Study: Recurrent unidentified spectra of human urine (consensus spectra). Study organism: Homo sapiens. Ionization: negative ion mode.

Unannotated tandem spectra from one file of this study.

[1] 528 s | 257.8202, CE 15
221.842:100 219.846:48 257.819:21 189.003:13 190.006:2 178.051:2 187.007:1 213.113:1

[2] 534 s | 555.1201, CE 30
187.007:100 107.050:3

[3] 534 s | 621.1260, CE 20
328.048:100 187.007:59 354.027:8 461.041:2

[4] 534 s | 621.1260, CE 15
328.047:100 187.007:16 354.027:8 621.124:2 540.997:2

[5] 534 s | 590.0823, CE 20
218.996:100 219.999:5

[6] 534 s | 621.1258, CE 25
187.007:100 328.048:43 354.027:3 461.042:1 188.011:1

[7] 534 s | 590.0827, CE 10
218.996:100 220.000:5

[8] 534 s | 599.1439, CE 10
187.007:100

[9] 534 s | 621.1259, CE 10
328.047:100 621.123:17 187.007:8 354.027:6 540.997:2

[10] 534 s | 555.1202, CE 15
187.007:100

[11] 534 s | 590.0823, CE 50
218.996:100 139.039:86 80.964:42 124.015:31 79.956:31 219.999:5 140.042:4 203.972:4 150.055:2 250.002:2 125.018:1 123.007:1 247.964:1 113.023:1

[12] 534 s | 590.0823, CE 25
218.996:100 219.999:5 139.039:1

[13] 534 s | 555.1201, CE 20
187.007:100

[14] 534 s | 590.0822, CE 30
218.996:100 219.999:5 139.039:3 80.964:3 79.956:1

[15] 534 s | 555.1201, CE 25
187.007:100 107.050:1

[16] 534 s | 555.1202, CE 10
187.007:100

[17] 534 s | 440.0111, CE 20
230.013:100 187.007:19 440.010:4

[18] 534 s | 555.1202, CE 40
187.007:100 107.050:12 79.957:4 80.965:2

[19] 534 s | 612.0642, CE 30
218.996:100 194.045:34 370.077:7 219.999:5 216.027:4 113.023:4 392.059:3 150.055:3 195.048:2 80.964:2 139.039:2 175.023:1

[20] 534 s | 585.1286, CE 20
187.007:100 585.126:13 375.130:8 505.049:3 425.092:2

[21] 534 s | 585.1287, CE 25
187.007:100 375.130:9 425.092:3 585.127:2 317.034:2

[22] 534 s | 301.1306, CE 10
301.129:100 160.026:6 257.140:6 187.007:4 134.047:2 239.129:2 221.118:1 144.030:1 257.041:1 197.082:1 283.119:1

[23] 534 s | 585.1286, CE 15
187.007:100 585.126:68 505.049:8 375.130:7 397.003:4

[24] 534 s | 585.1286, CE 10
585.126:100 187.007:24 397.004:6 505.049:3 375.130:1

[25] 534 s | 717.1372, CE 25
187.007:100 529.120:3 107.050:1 353.088:1

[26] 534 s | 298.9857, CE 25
271.065:100 187.007:78 107.050:20 219.066:3 145.062:2 219.030:1 79.957:1 218.948:1

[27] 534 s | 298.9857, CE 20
187.007:100 271.065:67 107.050:8 227.000:6 219.066:4 219.030:2 218.948:2

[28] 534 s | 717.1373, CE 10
187.007:100 529.120:18 717.135:4 397.004:2

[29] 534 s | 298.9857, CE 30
271.065:100 187.007:67 107.050:32 219.066:4 79.957:2 219.030:1 80.965:1

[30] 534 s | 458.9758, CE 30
187.007:100 299.060:38 379.017:31 270.960:17 333.012:10 107.050:3 242.965:2 412.969:1 113.024:1 79.957:1

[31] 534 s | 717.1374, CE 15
187.007:100 529.120:9 397.004:1

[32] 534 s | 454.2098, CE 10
454.208:100

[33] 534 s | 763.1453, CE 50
216.026:100 150.054:32 198.016:28 172.036:12 194.044:10 149.046:8 217.030:6 93.033:4 71.012:3 190.047:3 121.028:3 113.022:3 85.028:2 199.019:1 59.012:1 151.057:1 115.002:1

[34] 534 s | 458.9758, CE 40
187.007:100 299.060:49 107.050:16 270.960:9 333.012:7 242.965:7 79.957:6 271.065:5 80.965:2 379.017:2

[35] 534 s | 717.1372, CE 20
187.007:100 529.120:5

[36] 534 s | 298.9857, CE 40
271.065:100 107.050:83 187.007:50 79.957:8 219.066:3 80.965:2 191.035:1

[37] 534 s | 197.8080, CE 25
162.839:100 197.808:45 160.842:37 161.842:1

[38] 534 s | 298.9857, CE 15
187.007:100 227.000:25 271.065:21 298.987:5 107.050:2 219.066:2 218.947:1

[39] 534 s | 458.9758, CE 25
187.007:100 379.017:76 299.060:20 270.960:13 333.012:10 412.969:6 458.974:3 113.024:2 322.922:2 242.965:1 107.050:1 413.077:1

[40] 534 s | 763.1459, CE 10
392.059:100 393.063:10 763.145:9 370.077:6

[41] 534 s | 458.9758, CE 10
458.974:100 187.007:10 379.017:7 412.969:3

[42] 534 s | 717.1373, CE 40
187.007:100 107.050:15 79.957:6 179.035:3 173.046:2 80.965:2

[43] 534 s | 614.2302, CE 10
614.228:100 187.007:43 120.012:21 493.208:20 397.004:11 175.025:8 317.176:7 113.024:6 193.035:5 438.196:3 188.010:3 535.004:2 296.045:2 404.043:1 203.002:1 398.007:1 189.003:1

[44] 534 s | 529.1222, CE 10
529.120:100 187.007:7 460.971:1 353.088:1 449.086:1

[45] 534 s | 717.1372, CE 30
187.007:100 107.050:3 353.088:2 79.957:1 173.046:1 179.035:1

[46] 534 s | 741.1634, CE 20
370.077:100 194.044:29 371.080:11 113.023:3 175.023:2 195.048:2

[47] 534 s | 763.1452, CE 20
392.059:100 393.062:10 216.026:7 370.077:4 194.044:1

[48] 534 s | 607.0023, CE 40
187.007:100 107.050:5 79.957:2 367.130:1

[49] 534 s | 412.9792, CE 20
187.007:100 333.012:49 203.002:11 113.024:3 250.072:1 345.041:1 188.011:1 237.077:1 175.025:1

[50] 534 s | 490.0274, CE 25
194.045:100 370.077:69 96.959:36 392.059:25 113.023:19 216.027:12 371.081:9 175.024:8 313.995:8 195.048:7 137.023:7 393.062:3 218.996:3 490.026:3 150.055:3 85.028:2 193.034:2 257.946:2 95.012:2 247.964:1 422.989:1 294.973:1 59.012:1

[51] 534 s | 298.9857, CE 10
187.007:100 227.000:76 298.986:34 271.065:3
